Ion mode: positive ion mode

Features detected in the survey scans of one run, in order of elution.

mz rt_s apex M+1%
102.131 475 3.0e0 -
607.316 476 1.6e1 -
547.294 476 1.4e1 -
301.252 476 2.9e1 -
241.891 476 1.7e1 -
159.967 476 1.3e1 -
158.006 477 1.8e1 -
111.520 477 1.6e1 -
199.988 477 7.1e0 -
195.922 477 3.0e0 -
145.931 477 1.5e1 -
242.891 477 6.1e0 -
487.292 478 9.1e0 -
143.962 478 1.4e1 -
117.936 479 8.3e0 -
142.962 479 7.2e0 -
243.889 479 6.1e0 -
273.229 479 5.1e0 -
111.987 479 2.1e1 -
113.020 480 7.1e0 -
195.917 480 3.0e0 -
275.880 480 3.0e0 -
158.009 481 1.9e1 -
102.091 481 8.1e0 -
637.227 481 7.1e0 -
241.883 481 1.3e1 -
114.971 481 1.2e1 -
270.887 481 3.0e0 -
102.013 482 9.7e0 -
100.013 482 7.8e0 -
184.981 482 1.9e1 -
115.964 482 1.8e1 -
149.951 482 7.2e0 -
550.324 483 3.0e1 -
115.973 483 1.9e1 -
153.997 483 5.1e0 -
275.915 483 3.0e0 -
110.517 484 6.1e0 -
127.968 484 5.1e0 -
154.995 484 2.2e1 -
239.906 484 7.2e0 -
547.284 484 7.1e0 -
147.969 484 6.1e0 -
156.975 485 1.6e1 -
116.973 485 4.1e0 -
201.008 485 6.1e0 -
163.986 485 3.0e0 -
130.008 486 8.1e0 -
159.968 487 1.6e1 -
117.965 487 9.1e0 -
171.999 487 2.2e1 -
145.931 487 1.1e1 -
102.098 487 4.1e0 -
117.930 489 5.1e0 -
228.194 489 9.1e0 -
115.967 490 2.0e1 -
112.518 490 4.9e0 -
111.518 490 1.4e1 -
201.006 491 1.0e1 -
303.899 491 8.1e0 -
101.070 491 5.1e0 -
144.983 491 4.1e0 -
178.984 491 3.0e0 -
113.018 492 7.9e0 -
124.957 492 4.1e0 -
114.974 493 1.3e1 -
176.973 493 6.1e0 -
184.989 494 1.0e1 -
143.043 494 3.0e0 -
111.984 494 2.4e1 -
102.014 494 7.1e0 -
130.010 495 1.3e1 -
149.029 495 5.1e0 -
154.997 496 1.7e1 -
157.998 496 1.4e1 -
142.965 496 8.1e0 -
165.986 496 5.1e0 -
100.513 497 1.5e1 -
258.894 497 1.4e1 -
102.099 497 5.8e0 -
102.131 497 5.1e0 -
169.981 498 1.7e1 -
187.973 498 5.1e0 -
156.973 498 1.8e1 -
101.011 498 6.1e0 -
243.890 498 5.1e0 -
124.954 498 4.0e0 -
228.198 499 2.4e1 -
158.007 499 1.4e1 -
100.011 499 7.1e0 -
110.018 500 2.7e1 -
111.986 500 2.3e1 -
139.990 500 2.0e1 -
102.510 500 4.1e0 -
137.989 500 3.9e0 -
114.016 500 4.1e0 -
115.969 501 2.0e1 -
182.981 501 2.0e1 -
149.957 502 8.3e0 -
143.044 502 5.5e0 -
113.011 502 7.1e0 -
102.092 502 6.1e0 -
100.964 502 2.0e0 -
184.985 503 2.0e1 -
149.032 503 3.0e0 -
140.996 503 9.1e0 -
149.951 503 8.1e0 -
137.994 504 4.1e0 -
117.936 504 9.1e0 -
144.996 506 5.1e0 -
124.949 506 4.1e0 -
158.155 506 4.1e0 -
101.068 507 3.0e0 -
115.968 507 2.4e1 -
154.989 508 2.2e1 -
112.960 508 2.0e1 -
110.520 508 4.1e0 -
127.972 509 9.1e0 -
151.981 509 3.0e0 -
114.968 509 1.1e1 -
117.964 509 1.1e1 -
262.856 509 4.1e0 -
139.469 509 3.0e0 -
241.888 510 2.4e1 -
101.503 510 5.1e0 -
171.154 510 4.1e0 -
161.972 510 3.0e0 -
100.510 510 2.5e1 -
217.859 510 3.0e0 -
284.918 510 2.0e0 -
110.520 511 4.1e0 -
131.980 511 3.0e0 -
131.963 511 4.1e0 -
156.970 512 1.3e1 -
113.018 512 1.0e1 -
144.979 512 5.1e0 -
392.281 512 3.0e0 -
102.091 512 7.1e0 -
141.014 512 2.2e0 -
159.960 513 1.2e1 -
114.020 513 5.7e0 -
239.897 513 4.1e0 -
223.995 514 6.1e0 -
113.059 514 4.1e0 -
101.507 514 3.0e0 -
139.988 515 1.8e1 -
115.966 515 1.8e1 -
100.015 515 9.1e0 -
153.981 515 7.1e0 -
154.989 515 1.9e1 -
184.994 515 1.6e1 -
171.999 516 1.5e1 -
114.975 516 1.1e1 -
111.525 517 1.5e1 -
114.971 517 1.0e1 -
143.960 518 1.3e1 -
155.967 518 4.1e0 -
303.875 519 8.0e0 -
112.521 519 7.4e0 -
125.990 519 4.1e0 -
130.008 519 1.0e1 -
228.198 519 4.1e0 -
122.963 520 2.0e0 -
154.994 520 2.0e1 -
102.092 520 8.1e0 -
160.970 520 7.1e0 -
199.994 520 6.1e0 -
358.818 521 3.0e0 -
100.013 521 9.1e0 -
159.964 522 1.1e1 -
272.891 522 3.0e0 -
111.983 522 1.9e1 -
114.974 522 1.4e1 -
145.953 522 1.1e1 -
137.989 522 9.1e0 -
208.968 523 3.0e0 -
241.890 523 2.0e1 -
125.961 523 2.0e0 -
139.989 524 2.2e1 -
142.968 524 1.1e1 -
145.928 524 9.1e0 -
143.966 525 1.5e1 -
176.975 525 5.1e0 -
115.967 525 2.4e1 -
184.987 526 2.0e1 -
117.962 526 8.1e0 -
182.205 526 3.0e0 -
103.960 526 3.0e0 -
158.002 526 2.1e1 -
111.518 526 1.5e1 -
258.892 526 1.0e1 -
102.013 526 1.0e1 -
102.090 527 8.1e0 -
110.524 528 8.1e0 -
111.986 529 1.9e1 -
112.961 529 1.8e1 -
102.510 529 4.8e0 -
110.516 529 4.1e0 -
184.984 531 1.7e1 -
159.967 531 1.8e1 -
100.956 531 3.0e0 -
169.983 532 1.8e1 -
303.884 532 1.0e1 -
100.509 533 2.2e1 -
139.989 534 2.7e1 -
101.009 534 6.1e0 -
124.959 534 6.1e0 -
201.011 535 6.1e0 -
358.820 535 3.0e0 -
129.947 536 6.7e0 -
147.970 536 7.1e0 -
101.511 536 6.8e0 -
102.511 537 3.0e0 -
121.952 537 2.0e0 -
102.094 537 7.1e0 -
101.965 538 4.1e0 -
113.019 538 1.1e1 -
177.060 538 3.0e0 -
101.076 539 5.1e0 -
185.995 539 4.1e0 -
102.511 539 3.0e0 -
143.963 539 2.1e1 -
199.990 539 1.3e1 -
112.963 539 1.2e1 -
178.993 539 3.0e0 -
131.970 539 3.0e0 -
112.520 540 9.9e0 -
130.014 540 9.3e0 -
111.986 540 2.7e1 -
466.225 540 2.0e1 -
475.255 540 1.2e1 -
149.026 540 1.1e1 -
203.050 540 2.0e0 -
105.072 541 3.0e1 -
121.065 541 2.4e1 -
202.961 541 3.0e0 -
474.249 542 3.2e1 -
486.114 542 1.8e1 -
117.963 542 9.2e0 -
106.072 542 5.1e0 -
430.245 542 2.0e0 -
139.987 543 1.8e1 -
102.013 543 7.7e0 -
101.509 543 3.0e0 -
126.959 543 8.1e0 -
139.030 543 7.1e0 -
358.829 543 5.1e0 -
433.240 544 1.7e1 -
151.950 544 3.0e0 -
145.931 545 1.3e1 -
486.096 545 1.1e1 -
165.983 545 1.0e1 -
129.063 546 3.0e0 -
108.966 546 2.0e0 -
425.148 546 1.0e1 -
419.232 547 2.8e1 -
100.012 547 8.1e0 -
114.970 547 5.1e0 -
139.025 547 4.1e0 -
139.992 547 2.9e1 -
112.082 547 5.1e0 -
486.107 548 1.1e1 -
143.961 548 1.7e1 -
130.006 549 9.1e0 -
110.525 549 7.1e0 -
102.132 550 4.1e0 -
241.885 551 1.6e1 -
131.970 551 3.4e0 -
106.071 551 2.0e0 -
112.519 551 1.3e1 -
127.971 551 5.1e0 -
121.071 552 1.8e1 -
111.519 552 1.6e1 -
107.077 552 2.0e0 -
457.131 552 2.0e0 -
110.020 552 3.3e1 -
425.129 552 7.5e0 -
149.959 552 7.1e0 -
182.194 552 5.1e0 -
129.950 553 4.1e0 -
419.225 553 1.7e1 -
117.942 553 8.1e0 -
117.961 554 7.1e0 -
139.023 554 4.1e0 -
131.966 554 6.1e0 -
100.016 555 6.1e0 -
102.092 555 8.1e0 -
409.168 556 2.2e1 -
433.250 556 1.8e1 -
158.002 556 1.2e1 -
263.091 556 2.0e0 -
113.019 557 1.4e1 -
142.967 557 1.0e1 -
159.975 558 1.6e1 -
102.506 558 3.0e0 -
234.957 558 2.0e0 -
139.989 558 2.6e1 -
111.984 558 2.3e1 -
184.994 558 1.6e1 -
256.901 558 7.1e0 -
101.077 559 5.2e0 -
109.018 559 4.1e0 -
149.954 560 6.1e0 -
102.129 561 4.1e0 -
126.956 561 5.3e0 -
243.884 561 5.1e0 -
101.067 562 7.1e0 -
275.208 562 4.1e0 -
184.991 562 1.9e1 -
116.980 562 2.0e0 -
114.977 563 1.1e1 -
158.008 564 1.2e1 -
184.985 564 1.7e1 -
110.968 564 5.9e0 -
130.006 565 8.1e0 -
114.024 565 3.0e0 -
101.512 566 5.1e0 -
141.001 566 9.1e0 -
102.023 566 8.1e0 -
114.972 567 1.0e1 -
147.966 567 8.1e0 -
116.987 567 5.1e0 -
131.982 567 4.1e0 -
137.983 567 8.1e0 -
176.983 567 5.1e0 -
101.010 568 4.1e0 -
154.995 568 2.1e1 -
113.021 568 9.4e0 -
254.927 568 4.1e0 -
100.009 569 6.2e0 -
114.019 569 4.1e0 -
101.506 569 3.0e0 -
228.277 569 7.1e0 -
102.007 569 3.0e0 -
142.993 570 4.8e0 -
140.997 571 1.3e1 -
127.971 571 8.1e0 -
243.888 572 1.2e1 -
126.966 572 7.1e0 -
137.986 572 4.1e0 -
115.970 572 1.8e1 -
143.958 572 1.7e1 -
142.967 572 6.1e0 -
139.989 574 2.9e1 -
129.963 574 4.1e0 -
293.878 574 2.0e0 -
115.966 575 1.9e1 -
160.978 575 3.0e0 -
144.985 575 8.1e0 -
241.888 576 2.1e1 -
158.002 576 1.5e1 -
156.975 576 2.0e1 -
114.972 576 1.1e1 -
262.876 576 4.1e0 -
115.970 577 2.2e1 -
112.519 577 1.4e1 -
100.016 577 9.1e0 -
417.251 577 3.0e0 -
112.514 578 8.1e0 -
111.524 579 2.0e1 -
112.961 579 1.4e1 -
158.004 581 1.6e1 -
117.968 581 9.0e0 -
102.035 581 4.5e0 -
314.922 581 3.0e0 -
195.989 581 2.0e0 -
313.910 582 2.0e0 -
100.510 582 2.5e1 -
130.015 583 7.2e0 -
109.517 583 4.8e0 -
113.018 584 1.2e1 -
139.989 584 2.3e1 -
183.087 585 1.1e1 -
137.983 585 5.1e0 -
111.524 585 1.9e1 -
101.014 585 3.0e0 -
101.511 586 4.1e0 -
113.015 587 1.3e1 -
167.987 587 4.1e0 -
144.980 588 4.1e0 -
172.952 588 2.0e0 -
100.509 588 3.1e1 -
169.982 588 1.5e1 -
176.974 588 5.1e0 -
183.084 589 1.1e1 -
151.964 589 4.1e0 -
124.960 589 3.0e0 -
111.522 589 1.9e1 -
127.963 590 3.0e0 -
110.019 590 3.1e1 -
130.015 590 1.0e1 -
111.987 591 1.7e1 -
139.992 592 2.7e1 -
158.006 592 1.4e1 -
303.884 592 1.1e1 -
110.519 592 5.1e0 -
241.891 593 1.8e1 -
125.958 593 3.0e0 -
143.963 593 2.1e1 -
100.964 594 5.1e0 -
